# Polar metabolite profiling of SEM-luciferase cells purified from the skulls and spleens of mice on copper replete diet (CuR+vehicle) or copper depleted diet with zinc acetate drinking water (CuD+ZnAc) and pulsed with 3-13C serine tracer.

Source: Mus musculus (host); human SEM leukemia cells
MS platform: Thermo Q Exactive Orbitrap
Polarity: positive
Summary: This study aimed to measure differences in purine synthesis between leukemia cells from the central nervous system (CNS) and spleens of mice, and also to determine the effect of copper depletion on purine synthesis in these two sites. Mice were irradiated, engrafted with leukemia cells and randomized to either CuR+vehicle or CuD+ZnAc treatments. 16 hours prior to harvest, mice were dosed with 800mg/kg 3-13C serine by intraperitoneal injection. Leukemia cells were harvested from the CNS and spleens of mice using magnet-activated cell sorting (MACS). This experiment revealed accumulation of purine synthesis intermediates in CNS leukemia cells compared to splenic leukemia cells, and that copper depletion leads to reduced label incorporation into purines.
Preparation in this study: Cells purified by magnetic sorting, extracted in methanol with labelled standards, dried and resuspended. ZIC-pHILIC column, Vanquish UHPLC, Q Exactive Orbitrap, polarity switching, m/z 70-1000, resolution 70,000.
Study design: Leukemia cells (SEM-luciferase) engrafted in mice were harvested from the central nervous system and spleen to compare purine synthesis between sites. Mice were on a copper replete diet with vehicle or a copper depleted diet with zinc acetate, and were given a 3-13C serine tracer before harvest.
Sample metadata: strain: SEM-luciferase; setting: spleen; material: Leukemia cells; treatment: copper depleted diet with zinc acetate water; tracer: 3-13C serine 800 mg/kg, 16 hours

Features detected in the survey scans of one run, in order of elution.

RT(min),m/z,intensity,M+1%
7.77,296.055,9.5e5,-
7.77,158.164,7.9e5,-
7.77,258.047,6.0e5,-
7.77,665.131,5.9e5,-
7.77,487.169,4.9e5,-
7.77,194.117,4.6e5,-
7.77,431.122,4.5e5,-
7.77,787.572,4.5e5,-
7.77,198.148,3.3e5,-
7.77,139.050,2.8e5,-
7.77,80.948,2.0e5,-
7.79,283.101,7.8e5,-
7.79,81.044,5.8e5,-
7.79,393.083,4.9e5,-
7.79,354.320,3.5e5,-
7.79,170.117,2.5e5,-
7.79,123.988,2.4e5,-
7.79,101.016,2.3e5,-
7.79,91.052,2.2e5,-
7.79,222.109,2.2e5,-
7.79,461.332,2.2e5,-
7.79,185.091,2.1e5,-
7.81,226.118,5.7e5,-
7.81,302.232,4.3e5,-
7.81,518.224,4.0e5,-
7.81,204.121,3.0e5,-
7.81,227.180,2.3e5,-
7.81,95.060,1.4e5,-
7.82,232.087,6.5e5,-
7.84,257.989,7.1e5,-
7.84,582.955,5.7e5,-
7.84,788.583,5.1e5,-
7.84,276.186,4.2e5,-
7.84,400.232,4.1e5,-
7.84,211.017,3.7e5,-
7.84,210.195,3.6e5,-
7.84,221.015,3.5e5,-
7.84,131.081,3.5e5,-
7.84,169.169,3.0e5,-
7.84,333.055,2.9e5,-
7.84,156.149,2.7e5,-
7.84,688.081,2.7e5,-
7.84,150.112,1.7e5,-
7.86,428.360,5.1e5,-
7.86,200.164,3.8e5,-
7.86,202.180,2.4e5,-
7.86,119.085,2.2e5,-
7.86,211.167,2.1e5,-
7.88,252.072,4.9e5,-
7.88,145.169,4.2e5,-
7.88,444.306,4.1e5,-
7.88,367.075,4.0e5,-
7.88,377.147,3.8e5,-
7.88,687.114,3.4e5,-
7.88,426.346,2.9e5,-
7.88,166.086,2.9e5,-
7.88,152.047,2.8e5,-
7.88,438.196,2.5e5,-
7.88,703.542,2.1e5,-
7.88,544.140,1.7e5,-
7.88,194.084,1.7e5,-
7.88,90.078,1.5e5,-
7.88,136.112,1.4e5,-
7.88,126.127,1.2e5,-
7.90,663.419,4.2e5,-
7.90,176.139,3.9e5,-
7.90,212.163,3.7e5,-
7.90,227.208,3.4e5,-
7.90,723.479,2.7e5,-
7.90,127.032,2.5e5,-
7.90,435.194,2.5e5,-
7.92,371.023,5.8e5,-
7.92,377.031,4.8e5,-
7.92,420.309,4.2e5,-
7.92,427.049,4.2e5,-
7.92,258.210,3.6e5,-
7.92,98.984,3.2e5,-
7.92,239.135,2.7e5,-
7.92,205.084,2.5e5,-
7.92,370.149,1.4e5,-
7.94,412.367,6.3e5,-
7.94,186.196,4.2e5,-
7.94,190.049,3.0e5,-
7.94,626.945,2.5e5,-
7.94,209.152,2.1e5,-
7.94,157.169,1.9e5,-
7.94,198.184,1.7e5,-
7.94,202.100,1.7e5,-
7.96,124.086,1.0e6,-
7.96,431.359,2.8e5,-
7.96,297.123,2.6e5,-
7.96,157.073,2.3e5,-
7.96,251.179,2.0e5,-
7.96,605.139,1.9e5,-
7.96,123.040,1.8e5,-
7.96,459.048,1.8e5,-
7.96,406.101,1.7e5,-
7.96,310.099,1.6e5,-
7.98,419.059,6.2e5,-
7.98,286.240,5.2e5,-
7.98,358.055,5.0e5,-
7.98,315.068,4.2e5,-
7.98,164.066,3.2e5,-
7.98,117.102,2.8e5,-
7.98,146.092,2.7e5,-
7.98,472.310,2.4e5,-
7.98,463.063,2.4e5,-
7.98,400.284,2.4e5,-
7.98,219.992,2.3e5,-
7.98,193.158,2.3e5,-
7.98,154.099,2.3e5,-
7.98,844.408,2.0e5,-
7.98,468.360,1.4e5,-
7.98,245.228,1.1e5,-
8.00,141.138,9.1e5,-
8.00,73.076,8.7e5,-
8.00,112.086,7.1e5,-
8.00,159.076,4.8e5,-
8.00,141.065,4.6e5,-
8.00,182.164,4.5e5,-
8.00,117.138,4.1e5,-
8.00,113.070,2.9e5,-
8.00,173.200,2.9e5,-
8.00,227.134,2.4e5,-
8.00,695.100,2.3e5,61
8.00,128.070,2.2e5,-
8.00,168.157,2.2e5,-
8.00,138.054,2.1e5,-
8.00,277.093,2.0e5,-
8.00,392.015,2.0e5,-
8.00,386.007,1.8e5,-
8.00,155.106,1.7e5,-
8.00,114.115,1.4e5,-
8.02,350.060,1.0e6,-
8.02,460.177,4.6e5,-
8.02,495.037,4.2e5,-
8.02,245.060,3.8e5,-
8.02,526.398,3.7e5,-
8.02,708.455,3.6e5,-
8.02,480.054,3.5e5,-
8.02,285.085,3.4e5,-
8.02,137.065,3.3e5,-
8.02,290.259,2.3e5,-
8.02,138.091,2.1e5,-
8.02,396.178,2.1e5,-
8.02,152.070,2.0e5,-
8.02,358.351,1.8e5,-
8.02,254.102,1.7e5,-
8.02,236.973,1.7e5,-
8.02,443.106,1.7e5,-
8.02,156.101,1.3e5,-
8.02,155.044,1.3e5,-
8.02,101.115,1.3e5,-
8.04,215.068,7.8e5,-
8.04,437.067,5.7e5,-
8.04,686.065,4.2e5,-
8.04,367.131,3.3e5,-
8.04,281.130,3.2e5,-
8.04,300.190,2.6e5,-
8.04,190.107,2.2e5,-
8.04,409.067,2.2e5,-
8.04,159.149,2.1e5,-
8.04,112.095,2.1e5,-
8.05,458.075,9.1e5,-
8.05,813.654,2.2e5,-
8.05,720.557,1.8e5,-
8.09,130.044,9.8e5,-
8.09,73.790,6.3e5,-
8.09,708.097,6.3e5,57
8.09,521.961,5.6e5,-
8.09,598.066,5.6e5,-
8.09,292.104,4.2e5,-
8.09,465.070,3.4e5,-
8.09,324.022,3.0e5,-
8.09,570.424,2.9e5,-
8.09,132.101,2.7e5,-
8.09,473.056,2.3e5,-
8.09,681.450,2.3e5,-
8.09,71.939,2.1e5,-
8.09,71.938,1.9e5,-
8.11,583.082,8.2e5,-
8.11,126.028,8.2e5,-
8.11,378.027,8.0e5,-
8.11,400.007,6.4e5,-
8.11,73.789,5.2e5,-
8.11,399.013,4.9e5,-
8.11,774.047,4.6e5,-
8.11,133.060,4.5e5,-
8.11,648.028,4.2e5,-
8.11,124.058,4.2e5,-
8.11,189.030,4.0e5,-
8.11,723.081,3.9e5,-
8.11,316.046,3.7e5,-
8.11,130.009,3.5e5,-
8.11,476.041,3.5e5,-
8.11,168.051,3.4e5,-
8.11,126.030,3.0e5,-
8.11,252.028,2.5e5,-
8.11,150.026,2.4e5,-
8.11,833.114,2.3e5,-
8.11,80.964,2.1e5,-
8.11,263.987,1.9e5,-
8.11,193.053,1.7e5,-
8.13,538.987,5.5e5,-
8.13,520.552,3.6e5,-
8.13,413.984,3.2e5,-
8.13,560.045,3.2e5,-
8.13,126.033,2.9e5,-
8.13,209.075,2.3e5,-
8.13,449.012,2.2e5,-
8.13,185.091,2.2e5,-
8.13,305.039,1.9e5,-
8.13,97.028,1.9e5,-
8.15,110.027,6.6e5,-
8.15,775.042,5.9e5,-
8.15,147.028,5.4e5,-
8.15,876.082,4.8e5,-
8.15,110.071,4.5e5,-
8.15,707.573,4.0e5,-
8.15,163.977,3.4e5,-
8.15,393.059,3.3e5,-
8.15,585.521,2.9e5,-
8.15,147.057,2.0e5,-
8.17,518.059,9.7e5,-
8.17,147.124,7.0e5,-
8.17,824.063,6.1e5,-
8.17,525.010,5.5e5,-
8.17,524.017,5.0e5,-
8.17,387.016,4.9e5,-
8.17,542.034,4.0e5,-
8.17,130.090,3.7e5,-
8.17,758.537,3.1e5,-
8.17,656.055,3.0e5,-
8.17,518.029,2.9e5,-
8.17,535.055,2.5e5,-
8.17,147.094,2.4e5,-
8.19,332.548,9.3e5,-
8.19,351.039,7.7e5,-
8.19,645.065,6.4e5,60
8.19,147.085,6.3e5,-
8.19,369.067,6.2e5,-
8.19,333.093,6.2e5,-
8.19,130.089,4.6e5,-
8.19,324.079,4.2e5,-
8.19,169.044,3.3e5,-
8.19,130.058,3.3e5,-
8.19,144.065,3.2e5,-
8.19,227.099,3.0e5,-
8.19,543.942,2.3e5,-
8.19,250.050,2.1e5,-
8.19,173.091,2.0e5,-
8.19,227.180,1.9e5,-
8.21,444.070,3.4e5,-
8.21,324.010,3.3e5,-
8.21,275.006,2.0e5,-
8.21,375.073,1.6e5,-
8.21,468.360,1.6e5,-
8.23,232.077,8.4e5,-
8.23,322.063,3.0e5,-
8.23,89.107,2.7e5,-
8.23,574.031,2.1e5,-
8.24,500.025,3.8e5,-
8.24,266.080,2.6e5,-
8.24,136.021,2.3e5,-
8.24,784.553,1.7e5,-
8.26,229.114,5.3e5,-
8.26,113.023,4.5e5,-
8.26,746.573,3.0e5,-
8.26,289.002,2.6e5,-
8.26,274.096,2.6e5,-
8.26,370.079,2.5e5,-
8.26,218.063,2.5e5,-
8.26,611.053,2.3e5,-
8.28,147.084,8.7e5,-
8.28,130.056,5.2e5,-
8.28,210.059,5.1e5,-
8.28,147.090,3.8e5,-
8.28,149.083,3.8e5,-
8.28,147.063,3.2e5,-
8.28,179.043,2.6e5,-
8.28,179.063,1.9e5,-
8.28,167.081,1.4e5,-
8.30,95.012,1.0e6,-
8.30,104.103,4.7e5,-
8.30,333.089,4.5e5,-
8.30,253.086,2.8e5,-
8.30,325.099,2.5e5,-
8.30,337.060,2.5e5,-
8.30,285.085,2.3e5,-
8.30,168.065,2.0e5,-
8.30,387.017,1.8e5,-
8.32,394.057,6.6e5,-
8.32,270.047,5.6e5,-
8.32,552.067,3.7e5,-
8.32,319.050,3.5e5,-
8.32,307.054,2.6e5,-
8.32,386.074,2.5e5,-
8.32,321.065,2.3e5,-
8.32,720.556,1.9e5,-
8.32,207.046,1.8e5,-
8.32,269.099,1.5e5,-
8.32,735.540,1.2e5,-
8.34,486.042,5.3e5,-
8.34,206.064,4.5e5,-
8.34,366.090,2.9e5,-
8.34,138.054,1.7e5,-
8.34,301.103,1.7e5,-
8.34,127.038,1.6e5,-
8.36,159.028,3.4e5,-
8.36,237.002,3.4e5,-
8.36,190.118,3.1e5,-
8.36,722.474,1.4e5,-
8.38,276.989,5.2e5,-
8.38,147.125,3.9e5,-
8.38,122.081,3.6e5,-
8.38,198.052,3.5e5,-
8.38,204.085,2.9e5,-
8.38,111.007,2.8e5,-
8.38,112.050,2.1e5,-
8.38,248.071,1.9e5,-
8.38,396.092,1.6e5,-
8.40,249.102,1.0e6,-
8.40,189.086,5.0e5,-
8.40,106.086,3.6e5,-
8.40,232.038,3.3e5,-
8.40,433.070,3.3e5,-
8.40,255.011,3.0e5,-
8.40,185.091,2.6e5,-
8.40,553.966,2.6e5,-
8.42,276.062,6.9e5,-
8.42,166.070,4.3e5,-
8.42,314.096,2.5e5,-
8.42,178.122,2.5e5,-
8.42,459.047,2.1e5,-
8.42,182.080,2.0e5,-
8.44,333.099,2.4e5,-
8.44,219.094,1.9e5,-
8.44,361.155,1.8e5,-
8.44,540.010,1.8e5,-
8.45,323.131,6.0e5,-
8.45,377.068,5.9e5,-
8.45,74.023,4.2e5,-
8.45,377.010,3.4e5,-
8.45,354.971,3.3e5,-
8.45,245.071,2.6e5,-
8.45,224.056,2.5e5,-
8.45,210.078,2.2e5,-
8.45,150.026,2.0e5,-
8.47,347.056,1.0e6,-
8.47,290.077,7.5e5,-
8.47,104.070,6.7e5,-
8.47,257.071,5.3e5,-
8.47,293.075,4.8e5,-
8.47,333.055,4.8e5,-
8.47,398.991,4.6e5,-
8.47,190.070,4.2e5,-
8.47,329.048,4.0e5,-
8.47,363.037,3.6e5,-
8.47,412.091,3.1e5,-
8.47,493.081,3.0e5,-
8.47,345.027,2.9e5,-
8.47,146.044,2.9e5,-
8.47,154.049,2.8e5,-
8.47,444.109,2.7e5,-
8.47,157.060,2.5e5,-
8.47,211.069,2.4e5,-
8.47,434.053,2.4e5,-
8.47,284.070,2.1e5,-
8.47,89.107,1.9e5,-
8.47,174.127,1.6e5,-
8.47,239.061,1.5e5,-
8.49,308.086,4.6e5,-
8.49,415.062,4.3e5,-
8.49,291.059,3.9e5,-
8.49,471.006,3.5e5,-
8.49,375.034,3.3e5,-
8.49,301.041,3.2e5,-
8.49,115.050,3.0e5,-
8.49,104.098,2.7e5,-
8.49,276.186,2.4e5,-
8.49,397.998,2.3e5,-
8.49,264.064,2.2e5,-
8.49,211.167,1.9e5,-
8.51,250.086,9.8e5,-
8.51,294.073,8.7e5,-
8.51,342.087,8.3e5,-
8.51,348.073,6.4e5,-
8.51,347.042,4.2e5,-
8.51,196.060,3.5e5,-
8.51,365.977,3.3e5,-
8.51,375.073,2.7e5,-
8.51,117.102,2.3e5,-
8.51,354.320,2.0e5,-
8.51,173.201,1.4e5,-
8.53,551.038,5.9e5,-
8.53,155.042,4.8e5,-
8.53,281.052,3.7e5,-
8.53,219.992,3.6e5,-
8.53,168.043,3.2e5,-
8.53,247.087,3.1e5,-
